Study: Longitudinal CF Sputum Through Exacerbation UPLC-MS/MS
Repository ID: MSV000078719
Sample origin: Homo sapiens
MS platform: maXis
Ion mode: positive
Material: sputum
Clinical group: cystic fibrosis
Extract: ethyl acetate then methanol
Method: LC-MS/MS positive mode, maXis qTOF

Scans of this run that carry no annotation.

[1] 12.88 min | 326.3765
51.0161[18%]
125.0954[15%]
156.0641[19%]
173.0108[25%]
183.0946[15%]
184.1996[17%]
186.2163[47%]
187.2230[20%]
193.1902[23%]
194.9162[17%]
208.1681[20%]
217.0680[26%]
268.2569[18%]
312.1535[22%]
315.2181[19%]
324.2294[20%]
324.2663[15%]
326.3785[100%]

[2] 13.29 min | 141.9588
100.9324[26%]
101.9540[31%]
121.9636[100%]

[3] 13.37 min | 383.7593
109.1056[28%]
129.0995[26%]
173.9977[30%]
184.0709[29%]
193.1373[26%]
243.1328[27%]
250.1638[28%]
265.0865[26%]
270.8851[28%]
275.1013[26%]
291.1500[29%]
313.1971[100%]
324.2220[26%]
331.2094[83%]
343.1905[48%]
361.2023[43%]
363.7840[29%]
381.2181[27%]

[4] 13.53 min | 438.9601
97.9676[51%]
109.0662[57%]
109.0994[46%]
118.9206[51%]
137.0808[44%]
141.9527[54%]
158.9767[56%]
164.1157[46%]
200.9823[46%]
254.1019[49%]
284.2914[52%]
288.0766[60%]
310.1566[100%]
314.8927[44%]
357.2003[49%]
377.2094[49%]
403.2149[53%]
405.2303[51%]

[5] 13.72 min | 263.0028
104.9111[57%]
124.0652[58%]
130.9932[52%]
134.9400[100%]
144.0660[62%]
151.0085[53%]
152.9489[46%]
152.9686[68%]
179.1649[70%]
180.9048[45%]
182.9893[47%]
195.1020[60%]
198.9517[63%]
219.9370[52%]
225.7950[48%]
230.0709[57%]
245.9320[48%]
261.1304[86%]

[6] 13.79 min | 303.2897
117.9941[33%]
122.0334[43%]
124.0785[35%]
132.9421[44%]
136.9667[32%]
144.0552[40%]
147.9724[41%]
151.9029[58%]
162.8772[47%]
164.9831[37%]
172.9451[35%]
194.9131[32%]
202.0081[100%]
208.9144[35%]
212.0029[62%]
220.0933[44%]
228.8928[35%]
263.9090[51%]

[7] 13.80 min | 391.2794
122.9887[44%]
149.0231[100%]
162.9229[69%]
172.9896[45%]
186.9193[47%]
248.0700[52%]
259.1039[35%]
278.9345[33%]
300.8575[34%]
309.1486[42%]
314.7762[53%]
315.1610[45%]
329.1757[32%]
342.9131[46%]
347.2321[30%]
361.2543[34%]
389.1498[28%]
389.2557[31%]

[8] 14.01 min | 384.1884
170.0049[27%]
185.0479[39%]
188.9151[39%]
195.9920[29%]
214.0716[26%]
237.0588[40%]
237.1047[31%]
244.1201[29%]
265.1420[39%]
267.1565[29%]
295.1862[100%]
296.1979[39%]
297.1502[33%]
301.1302[26%]
313.2031[48%]
318.1270[44%]
331.2166[27%]
360.2496[27%]
